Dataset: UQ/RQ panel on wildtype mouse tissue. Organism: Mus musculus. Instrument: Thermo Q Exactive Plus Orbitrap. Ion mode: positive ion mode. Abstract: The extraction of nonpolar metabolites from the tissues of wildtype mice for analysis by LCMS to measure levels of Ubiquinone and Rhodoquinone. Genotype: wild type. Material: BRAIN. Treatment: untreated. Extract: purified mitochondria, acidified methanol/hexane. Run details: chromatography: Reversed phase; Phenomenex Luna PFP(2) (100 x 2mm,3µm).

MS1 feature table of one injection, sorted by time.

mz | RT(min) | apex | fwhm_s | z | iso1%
790.586 | 7.00 | 2.9e4 | 38 | - | -
643.364 | 7.00 | 2.7e4 | 4 | - | -
604.612 | 7.01 | 4.5e4 | 34 | - | -
635.464 | 7.01 | 3.7e4 | 135 | - | -
710.503 | 7.01 | 2.3e4 | 62 | - | -
937.702 | 7.02 | 6.7e4 | 11 | 1 | 61
898.743 | 7.02 | 3.5e4 | 7 | - | -
601.518 | 7.02 | 3.4e4 | 8 | 1 | 39
882.771 | 7.03 | 3.2e4 | 6 | - | -
774.569 | 7.03 | 2.4e4 | 6 | - | -
877.812 | 7.06 | 3.7e4 | 9 | - | -
863.617 | 7.07 | 3.0e4 | 24 | - | -
836.578 | 7.07 | 3.0e4 | 21 | - | -
814.658 | 7.07 | 2.9e4 | 20 | - | -
818.451 | 7.07 | 2.3e4 | 20 | - | -
920.698 | 7.08 | 2.8e4 | 43 | - | -
850.790 | 7.10 | 7.7e4 | 11 | - | -
822.760 | 7.11 | 9.1e4 | 8 | 1 | 56
827.714 | 7.11 | 6.7e4 | 9 | 1 | 65
843.690 | 7.11 | 4.6e4 | 7 | 1 | 56
911.685 | 7.11 | 4.3e4 | 12 | 1 | 70
793.579 | 7.12 | 2.9e4 | 19 | - | -
885.696 | 7.12 | 2.4e4 | 23 | - | -
624.597 | 7.17 | 4.4e4 | 44 | - | -
836.585 | 7.17 | 3.4e4 | 15 | - | -
746.566 | 7.17 | 2.7e4 | 80 | - | -
788.895 | 7.17 | 2.5e4 | 164 | - | -
964.714 | 7.19 | 2.4e4 | 40 | - | -
614.490 | 7.21 | 2.5e4 | 3 | - | -
858.667 | 7.21 | 2.4e4 | 15 | - | -
714.647 | 7.21 | 2.4e4 | 5 | 1 | 50
664.625 | 7.22 | 9.8e4 | 36 | 1 | 46
636.587 | 7.22 | 7.1e4 | 9 | 1 | 46
776.785 | 7.22 | 2.4e4 | 9 | - | -
683.640 | 7.23 | 3.5e4 | 25 | 1 | 21
934.886 | 7.23 | 2.6e4 | 23 | - | -
919.716 | 7.28 | 2.9e4 | 57 | - | -
927.834 | 7.28 | 2.7e4 | 4 | - | -
601.447 | 7.28 | 2.6e4 | 17 | - | -
909.712 | 7.28 | 2.3e4 | 3 | - | -
661.507 | 7.29 | 2.6e4 | 55 | - | -
888.804 | 7.32 | 6.0e4 | 9 | 1 | 63
909.721 | 7.34 | 3.0e4 | 5 | 1 | 57
890.822 | 7.34 | 2.3e4 | 6 | 1 | 41
883.706 | 7.35 | 2.6e4 | 8 | - | -
867.741 | 7.36 | 3.2e4 | 9 | 1 | 61
832.647 | 7.36 | 3.0e4 | 30 | - | -
862.788 | 7.37 | 5.1e4 | 10 | 1 | 72
909.704 | 7.37 | 2.5e4 | 7 | - | -
610.612 | 7.39 | 8.0e4 | 38 | 1 | 39
604.609 | 7.39 | 4.3e4 | 38 | - | -
814.656 | 7.39 | 2.5e4 | 43 | 1 | 52
919.706 | 7.39 | 2.4e4 | 4 | - | -
682.635 | 7.40 | 6.8e4 | 37 | - | -
669.421 | 7.40 | 3.0e4 | 30 | - | -
836.604 | 7.40 | 2.8e4 | 6 | - | -
750.524 | 7.40 | 2.4e4 | 27 | 1 | 71
858.677 | 7.40 | 2.3e4 | 11 | - | -
652.630 | 7.41 | 4.7e4 | 28 | 1 | 49
836.766 | 7.41 | 2.9e4 | 9 | 1 | 59
645.497 | 7.41 | 2.8e4 | 26 | - | -
891.656 | 7.42 | 2.4e4 | 35 | - | -
832.670 | 7.44 | 3.1e4 | 11 | - | -
881.626 | 7.44 | 3.0e4 | 20 | - | -
793.584 | 7.44 | 2.9e4 | 38 | - | -
807.579 | 7.48 | 2.6e4 | 6 | - | -
601.460 | 7.49 | 2.3e4 | 12 | - | -
686.399 | 7.53 | 5.4e4 | 19 | - | -
863.623 | 7.53 | 2.7e4 | 18 | - | -
790.589 | 7.53 | 2.5e4 | 35 | - | -
848.638 | 7.53 | 2.4e4 | 54 | - | -
836.582 | 7.54 | 3.3e4 | 25 | - | -
604.525 | 7.56 | 3.0e4 | 31 | - | -
638.616 | 7.57 | 4.8e4 | 10 | - | -
928.850 | 7.60 | 4.2e4 | 9 | 1 | 69
642.512 | 7.60 | 3.6e4 | 145 | - | -
965.727 | 7.61 | 3.9e4 | 15 | 1 | 76
930.862 | 7.61 | 3.4e4 | 10 | 1 | 47
604.617 | 7.62 | 3.2e4 | 15 | - | -
614.483 | 7.63 | 3.4e4 | 148 | - | -
933.805 | 7.63 | 2.3e4 | 8 | - | -
966.733 | 7.64 | 3.0e4 | 14 | 1 | 80
604.525 | 7.65 | 3.3e4 | 16 | - | -
601.462 | 7.65 | 2.4e4 | 7 | - | -
904.834 | 7.66 | 8.2e4 | 14 | 1 | 40
819.599 | 7.66 | 2.9e4 | 48 | - | -
926.764 | 7.66 | 2.5e4 | 12 | 1 | 44
939.711 | 7.68 | 4.1e4 | 12 | 1 | 63
774.446 | 7.68 | 2.9e4 | 29 | - | -
854.580 | 7.68 | 2.7e4 | 80 | - | -
878.815 | 7.71 | 7.6e4 | 14 | - | -
601.452 | 7.72 | 2.3e4 | 12 | - | -
604.606 | 7.73 | 3.8e4 | 10 | - | -
774.580 | 7.74 | 2.4e4 | 14 | - | -
879.813 | 7.75 | 2.5e4 | 18 | - | -
856.750 | 7.76 | 9.0e4 | 9 | 1 | 34
610.623 | 7.77 | 5.5e4 | 7 | - | -
871.718 | 7.78 | 9.6e4 | 12 | 1 | 60
857.755 | 7.78 | 3.0e4 | 5 | - | -
645.492 | 7.80 | 2.3e4 | 11 | - | -
